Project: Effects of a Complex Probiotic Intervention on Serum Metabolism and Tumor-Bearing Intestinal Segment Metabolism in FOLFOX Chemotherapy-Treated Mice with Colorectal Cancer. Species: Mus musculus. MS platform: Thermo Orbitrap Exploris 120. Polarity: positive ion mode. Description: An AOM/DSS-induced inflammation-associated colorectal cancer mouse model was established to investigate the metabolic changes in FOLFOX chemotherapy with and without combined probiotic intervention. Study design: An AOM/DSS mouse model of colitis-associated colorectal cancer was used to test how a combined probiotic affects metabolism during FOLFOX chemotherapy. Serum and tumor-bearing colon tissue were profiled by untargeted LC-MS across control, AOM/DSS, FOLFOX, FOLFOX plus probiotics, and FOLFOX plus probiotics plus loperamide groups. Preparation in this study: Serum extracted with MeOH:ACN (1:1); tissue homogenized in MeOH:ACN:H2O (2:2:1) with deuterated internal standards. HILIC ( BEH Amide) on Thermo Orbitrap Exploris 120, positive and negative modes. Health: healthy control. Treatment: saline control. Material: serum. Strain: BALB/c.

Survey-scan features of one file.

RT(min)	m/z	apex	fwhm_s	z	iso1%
0.31	822.640	3.8e6	2	1	23
0.31	790.573	3.8e6	2	1	67
0.31	89.843	3.6e6	2	-	-
0.31	90.065	3.5e6	2	-	-
0.31	724.527	3.1e6	2	-	-
0.32	780.552	2.1e7	3	1	42
0.32	796.525	9.3e6	3	1	54
0.32	804.551	6.7e6	3	1	48
0.32	828.552	3.8e6	3	1	55
0.32	752.559	3.4e6	3	1	54
0.32	820.525	3.2e6	3	1	53
0.32	848.557	3.1e6	3	1	48
0.33	824.556	6.7e6	3	1	45
0.33	805.623	4.0e6	3	-	-
0.33	808.638	3.8e6	3	1	74
0.33	729.591	3.8e6	3	1	31
0.34	703.575	4.7e7	3	1	44
0.34	813.684	2.5e7	3	1	52
0.34	811.668	1.2e7	3	1	51
0.34	731.607	6.3e6	3	1	49
0.34	701.559	6.0e6	3	1	41
0.34	689.559	3.4e6	3	1	41
0.34	799.670	3.2e6	3	-	-
0.37	237.170	5.5e6	5	1	11
0.39	169.076	5.2e7	3	1	12
0.39	171.092	2.0e7	3	1	13
0.39	203.081	1.3e7	3	1	13
0.39	130.065	7.1e6	4	1	10
0.39	281.196	5.7e6	3	1	13
0.39	191.081	4.9e6	3	1	11
0.39	184.060	3.2e6	3	-	-
0.40	175.087	1.9e7	4	1	10
0.40	223.154	1.5e7	3	1	11
0.40	342.249	4.8e6	3	-	-
0.40	341.209	3.9e6	3	-	-
0.40	174.079	3.6e6	3	-	-
0.40	325.223	3.6e6	3	-	-
0.40	343.226	3.2e6	2	-	-
0.41	173.071	7.6e7	3	1	11
0.41	755.561	2.0e7	2	-	-
0.41	319.227	1.6e7	2	1	21
0.41	358.368	9.7e6	2	-	-
0.41	325.249	9.1e6	3	1	21
0.41	267.180	8.0e6	3	1	12
0.41	301.216	7.6e6	3	-	-
0.41	738.535	6.9e6	2	-	-
0.41	189.149	5.2e6	3	-	-
0.41	171.138	5.2e6	3	-	-
0.41	158.060	4.8e6	5	1	13
0.41	386.275	3.4e6	3	-	-
0.42	302.305	1.7e7	2	-	-
0.42	288.290	1.3e7	2	-	-
0.42	209.138	1.2e7	3	1	10
0.42	303.232	1.1e7	2	-	-
0.42	316.321	6.7e6	3	-	-
0.42	192.159	4.6e6	3	-	-
0.42	221.092	3.9e6	3	-	-
0.42	328.233	3.8e6	3	-	-
0.42	902.575	3.7e6	3	1	55
0.42	311.207	3.2e6	3	-	-
0.43	274.274	2.8e8	3	1	18
0.43	318.300	2.1e8	2	1	20
0.43	362.326	4.7e7	2	1	22
0.43	74.096	2.1e7	4	-	-
0.43	802.620	4.5e6	2	-	-
0.43	304.285	3.3e6	5	1	15
0.44	811.670	7.7e6	7	1	48
0.44	246.243	7.6e6	2	-	-
0.44	281.175	4.2e6	4	-	-
0.44	807.638	3.5e6	6	1	41
0.44	290.269	3.4e6	2	-	-
0.44	102.128	3.4e6	14	-	-
0.46	195.123	4.0e7	3	1	9
0.46	700.572	2.9e7	3	-	-
0.46	703.575	2.3e7	9	1	43
0.46	813.684	1.5e7	8	1	50
0.46	406.353	1.0e7	2	1	25
0.46	217.105	8.2e6	3	1	8
0.46	218.092	6.3e6	8	1	11
0.46	240.180	4.3e6	3	1	10
0.46	731.607	3.2e6	9	-	-
0.47	123.055	5.9e7	3	1	6
0.47	127.080	3.8e7	3	1	7
0.47	239.149	1.1e7	3	1	11
0.47	253.143	5.9e6	3	1	13
0.47	218.211	5.8e6	3	1	12
0.47	151.096	4.5e6	3	-	-
0.47	256.175	3.1e6	3	-	-
0.48	74.096	2.2e7	12	-	-
0.48	282.279	1.3e7	3	1	21
0.48	300.290	1.3e7	3	1	21
0.48	283.175	1.0e7	3	1	13
0.48	300.202	8.2e6	3	1	14
0.50	344.228	2.0e7	4	1	16
0.50	327.201	7.0e6	4	1	14
0.51	388.254	2.8e7	4	1	19
0.53	432.280	2.8e7	4	1	19
0.53	846.637	2.1e7	3	1	54
0.53	74.096	1.8e7	3	-	-
0.53	872.652	4.3e6	3	1	57
